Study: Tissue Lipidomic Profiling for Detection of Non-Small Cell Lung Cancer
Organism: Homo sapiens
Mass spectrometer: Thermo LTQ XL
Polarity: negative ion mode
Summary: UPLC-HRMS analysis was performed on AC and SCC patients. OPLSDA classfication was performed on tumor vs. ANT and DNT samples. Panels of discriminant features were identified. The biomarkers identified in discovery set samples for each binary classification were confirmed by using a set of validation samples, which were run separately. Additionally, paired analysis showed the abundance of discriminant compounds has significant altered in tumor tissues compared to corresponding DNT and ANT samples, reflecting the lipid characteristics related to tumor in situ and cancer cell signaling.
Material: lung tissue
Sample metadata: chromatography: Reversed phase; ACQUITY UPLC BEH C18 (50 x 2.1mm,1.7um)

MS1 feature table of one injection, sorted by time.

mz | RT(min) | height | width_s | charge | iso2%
404.1048 | 0.41 | 1.8e6 | 7 | 1 | -
217.0481 | 0.44 | 6.8e6 | 4 | - | -
219.0452 | 0.44 | 2.1e6 | 4 | - | -
170.8324 | 0.44 | 2.1e6 | 5 | - | -
132.8667 | 0.44 | 1.6e6 | 6 | - | -
168.8354 | 0.44 | 1.3e6 | 5 | - | -
134.8639 | 0.44 | 9.1e5 | 5 | - | -
357.0555 | 0.46 | 1.6e7 | 3 | 1 | -
215.0324 | 0.46 | 1.4e7 | 5 | 1 | 33
128.0341 | 0.46 | 6.5e6 | 12 | 1 | -
377.0859 | 0.46 | 5.1e6 | 7 | 1 | 30
188.9856 | 0.46 | 3.9e6 | 3 | - | -
281.0362 | 0.46 | 2.1e6 | 3 | - | -
195.0504 | 0.46 | 2.0e6 | 8 | - | -
196.0102 | 0.46 | 8.5e5 | 10 | - | -
541.1358 | 0.46 | 8.3e5 | 5 | - | -
139.9834 | 0.46 | 7.4e5 | 10 | - | -
456.1056 | 0.46 | 7.3e5 | 9 | - | -
208.9845 | 0.46 | 6.7e5 | 3 | - | -
617.1558 | 0.46 | 6.0e5 | 6 | - | -
180.0328 | 0.46 | 5.8e5 | 12 | - | -
264.0410 | 0.46 | 5.7e5 | 3 | - | -
112.9843 | 0.48 | 8.0e7 | 6 | 1 | 1
124.0061 | 0.48 | 1.1e7 | 11 | 1 | 5
293.0492 | 0.48 | 1.1e7 | 6 | 1 | -
330.0785 | 0.48 | 9.0e6 | 6 | 1 | -
146.0448 | 0.48 | 6.8e6 | 14 | 1 | 5
295.0646 | 0.48 | 4.3e6 | 9 | 1 | -
197.9626 | 0.48 | 2.9e6 | 5 | - | -
268.8010 | 0.48 | 2.9e6 | 5 | - | -
334.0760 | 0.48 | 2.7e6 | 3 | - | -
181.9652 | 0.48 | 2.7e6 | 8 | - | -
259.9822 | 0.48 | 2.5e6 | 5 | - | -
267.0735 | 0.48 | 2.3e6 | 10 | 1 | -
243.0622 | 0.48 | 2.3e6 | 10 | 1 | -
225.9861 | 0.48 | 2.1e6 | 10 | - | -
266.8040 | 0.48 | 2.0e6 | 5 | - | -
151.0251 | 0.48 | 1.9e6 | 10 | - | -
270.7981 | 0.48 | 1.8e6 | 6 | - | -
278.8297 | 0.48 | 1.8e6 | 6 | - | -
152.8825 | 0.48 | 1.7e6 | 6 | - | -
264.0102 | 0.48 | 1.6e6 | 5 | - | -
284.7749 | 0.48 | 1.6e6 | 6 | - | -
276.8327 | 0.48 | 1.5e6 | 6 | - | -
228.9026 | 0.48 | 1.5e6 | 10 | - | -
288.8587 | 0.48 | 1.5e6 | 6 | - | -
286.8616 | 0.48 | 1.4e6 | 8 | - | -
271.0047 | 0.48 | 1.3e6 | 6 | - | -
296.8904 | 0.48 | 1.3e6 | 8 | - | -
204.0040 | 0.48 | 1.3e6 | 10 | - | -
286.7721 | 0.48 | 1.3e6 | 6 | - | -
306.9194 | 0.48 | 1.2e6 | 10 | - | -
104.9525 | 0.48 | 1.2e6 | 10 | - | -
210.8419 | 0.48 | 1.2e6 | 6 | - | -
220.8708 | 0.48 | 1.1e6 | 6 | - | -
150.8855 | 0.48 | 1.1e6 | 6 | - | -
294.8037 | 0.48 | 1.0e6 | 7 | - | -
282.7779 | 0.48 | 9.6e5 | 6 | - | -
218.8737 | 0.48 | 9.6e5 | 8 | - | -
119.9457 | 0.48 | 9.5e5 | 6 | - | -
172.9404 | 0.48 | 9.2e5 | 6 | - | -
183.9623 | 0.48 | 9.0e5 | 10 | - | -
227.9831 | 0.48 | 8.8e5 | 10 | - | -
312.8646 | 0.48 | 8.5e5 | 7 | - | -
208.8447 | 0.48 | 8.4e5 | 6 | - | -
280.8269 | 0.48 | 7.0e5 | 6 | - | -
283.9452 | 0.48 | 6.8e5 | 8 | - | -
144.0267 | 0.48 | 6.6e5 | 9 | - | -
200.0170 | 0.48 | 6.4e5 | 14 | - | -
226.9782 | 0.48 | 6.4e5 | 5 | - | -
285.9422 | 0.48 | 6.1e5 | 5 | - | -
272.7951 | 0.48 | 6.0e5 | 5 | - | -
222.8679 | 0.48 | 5.9e5 | 3 | - | -
212.8388 | 0.48 | 5.9e5 | 5 | - | -
248.9604 | 0.50 | 1.2e8 | 7 | 1 | 1
246.9505 | 0.50 | 6.2e7 | 9 | 1 | 5
187.0412 | 0.50 | 1.9e7 | 7 | 1 | -
154.9727 | 0.50 | 1.1e7 | 6 | - | -
195.0244 | 0.50 | 1.1e7 | 7 | 1 | -
152.9770 | 0.50 | 1.0e7 | 5 | - | -
264.9344 | 0.50 | 7.1e6 | 7 | 1 | -
180.9722 | 0.50 | 6.7e6 | 9 | - | -
102.9554 | 0.50 | 2.5e6 | 11 | - | -
170.9433 | 0.50 | 2.2e6 | 10 | - | -
168.0268 | 0.50 | 1.9e6 | 12 | - | -
238.9314 | 0.50 | 1.8e6 | 11 | - | -
382.9257 | 0.50 | 1.5e6 | 7 | - | -
384.9356 | 0.50 | 1.3e6 | 7 | - | -
145.0608 | 0.50 | 1.3e6 | 18 | - | -
333.0942 | 0.50 | 1.2e6 | 8 | - | -
210.9985 | 0.50 | 1.2e6 | 7 | - | -
127.0364 | 0.50 | 1.1e6 | 10 | - | -
168.9511 | 0.50 | 1.0e6 | 5 | - | -
298.8875 | 0.50 | 9.0e5 | 8 | - | -
230.8996 | 0.50 | 8.7e5 | 10 | - | -
304.8327 | 0.50 | 8.4e5 | 7 | - | -
302.8357 | 0.50 | 7.3e5 | 8 | - | -
108.9006 | 0.50 | 6.8e5 | 10 | - | -
192.9888 | 0.50 | 6.7e5 | 9 | - | -
292.8067 | 0.50 | 6.5e5 | 8 | - | -
